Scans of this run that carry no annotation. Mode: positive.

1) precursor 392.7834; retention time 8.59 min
mzs <- c(132.1043, 136.0541, 149.0215, 262.2585, 274.1609, 295.2092, 309.0482, 316.2126, 327.2101, 336.2358, 337.2076, 339.2245, 350.2649, 358.2284, 390.7689, 391.0876, 391.2097, 392.7858)
intensities <- c(595, 640, 775, 539, 673, 595, 539, 595, 573, 719, 539, 999, 741, 775, 764, 595, 617, 606)

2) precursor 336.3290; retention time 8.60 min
mzs <- c(91.0531, 95.0849, 109.1018, 123.1151, 131.0884, 132.9888, 133.1014, 137.1334, 147.1183, 154.0464, 161.1313, 219.0539, 251.8820, 262.2553, 271.0721, 274.8996, 276.8962, 295.0785)
intensities <- c(411, 512, 999, 378, 470, 403, 537, 403, 411, 386, 546, 386, 495, 562, 487, 369, 378, 386)

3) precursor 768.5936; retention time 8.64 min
mzs <- c(164.0088, 184.0751, 185.0780, 709.5203, 768.5892)
intensities <- c(63, 999, 51, 138, 193)

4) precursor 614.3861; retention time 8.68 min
mzs <- c(133.0898, 138.0550, 144.0646, 145.0549, 168.0661, 186.0785, 188.0881, 204.0896, 252.2695, 264.2707, 265.2753, 366.1438, 367.1491, 369.2813, 502.5022, 520.5081, 521.5093, 563.5301)
intensities <- c(84, 999, 127, 95, 811, 227, 81, 670, 91, 249, 133, 423, 148, 91, 274, 859, 167, 83)

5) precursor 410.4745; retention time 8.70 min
mzs <- c(125.0972, 140.9562, 158.1866, 162.9426, 165.0223, 184.0756, 186.2203, 195.0014, 242.2878, 243.0722, 243.2926, 258.1557, 265.2806, 295.1947, 311.1966, 335.2257, 339.2156, 410.4734)
intensities <- c(79, 66, 59, 57, 73, 59, 56, 57, 130, 65, 73, 85, 66, 70, 79, 60, 190, 999)

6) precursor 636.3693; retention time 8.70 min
mzs <- c(126.0585, 186.0792, 261.0320, 263.0939, 472.3399, 510.8188, 526.8386, 542.3198, 552.3467, 571.5046, 624.3517, 625.3815, 633.3593, 633.8547, 634.3070, 634.3694, 634.8384, 636.3678)
intensities <- c(444, 356, 573, 315, 333, 321, 310, 310, 397, 345, 432, 356, 946, 579, 321, 579, 502, 999)

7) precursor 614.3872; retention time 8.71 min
mzs <- c(126.0557, 138.0559, 139.0558, 144.0665, 145.0527, 168.0668, 169.0688, 186.0773, 204.0885, 205.0941, 264.2716, 265.2736, 366.1434, 502.4985, 503.5109, 504.5127, 520.5113, 521.5142)
intensities <- c(75, 999, 147, 74, 52, 722, 77, 240, 653, 77, 299, 169, 635, 121, 76, 127, 519, 261)

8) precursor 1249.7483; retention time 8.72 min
mzs <- c(92.0128, 101.9764, 186.0737, 209.1534, 392.0367, 448.1757, 556.5126, 659.1360, 721.5018, 754.5452, 792.5864, 808.5729, 823.8734, 860.5876, 974.8484, 1106.5194, 1199.6193, 1249.7489)
intensities <- c(127, 115, 154, 104, 100, 111, 196, 111, 196, 111, 135, 196, 215, 108, 127, 135, 188, 999)

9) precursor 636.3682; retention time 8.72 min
mzs <- c(168.0667, 205.0884, 226.9515, 243.9356, 362.9214, 363.9406, 372.0670, 430.9145, 459.8583, 504.2727, 511.9034, 522.2986, 544.3217, 576.3679, 599.8909, 633.3623, 633.8620, 636.3674)
intensities <- c(621, 337, 999, 337, 569, 343, 337, 354, 349, 378, 360, 360, 389, 372, 424, 959, 476, 883)

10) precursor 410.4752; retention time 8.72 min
mzs <- c(104.1118, 124.9949, 149.1336, 154.9394, 163.0216, 163.0698, 165.0504, 180.9605, 184.0815, 191.0172, 242.2780, 270.3157, 287.1565, 336.2358, 339.2224, 355.1988, 363.2482, 410.4721)
intensities <- c(111, 134, 132, 105, 113, 100, 98, 148, 119, 113, 119, 111, 115, 117, 161, 107, 130, 999)

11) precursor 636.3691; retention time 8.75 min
mzs <- c(200.9603, 226.9577, 228.9604, 294.9281, 301.1433, 315.1942, 362.9270, 365.1206, 366.1443, 402.8962, 430.9222, 488.8047, 513.4490, 542.2839, 599.9055, 633.8699, 634.3410, 636.3714)
intensities <- c(300, 999, 305, 254, 238, 342, 626, 295, 243, 285, 616, 269, 280, 274, 254, 393, 305, 243)

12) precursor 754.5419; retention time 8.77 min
mzs <- c(146.9823, 164.0099, 184.0744, 203.1811, 288.9230, 337.2755, 364.2589, 389.3068, 549.4645, 571.4752, 572.4636, 572.5280, 613.5696, 695.4659, 696.4625, 697.4833, 710.5189, 754.5381)
intensities <- c(300, 511, 999, 368, 239, 433, 484, 951, 222, 484, 235, 232, 562, 675, 303, 276, 215, 644)

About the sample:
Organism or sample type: Homo sapiens
Instrument: maXis
Preparation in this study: Sputum extracted sequentially with ethyl acetate then methanol, dried, redissolved in methanol. Bruker maXis qTOF, water/acetonitrile gradient with 0.1% formic acid, positive mode data-dependent MS/MS.
Sample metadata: extract: ethyl acetate then methanol; method: maXis qTOF, positive mode; material: sputum; clinical group: cystic fibrosis
Project: 4y longitudinal
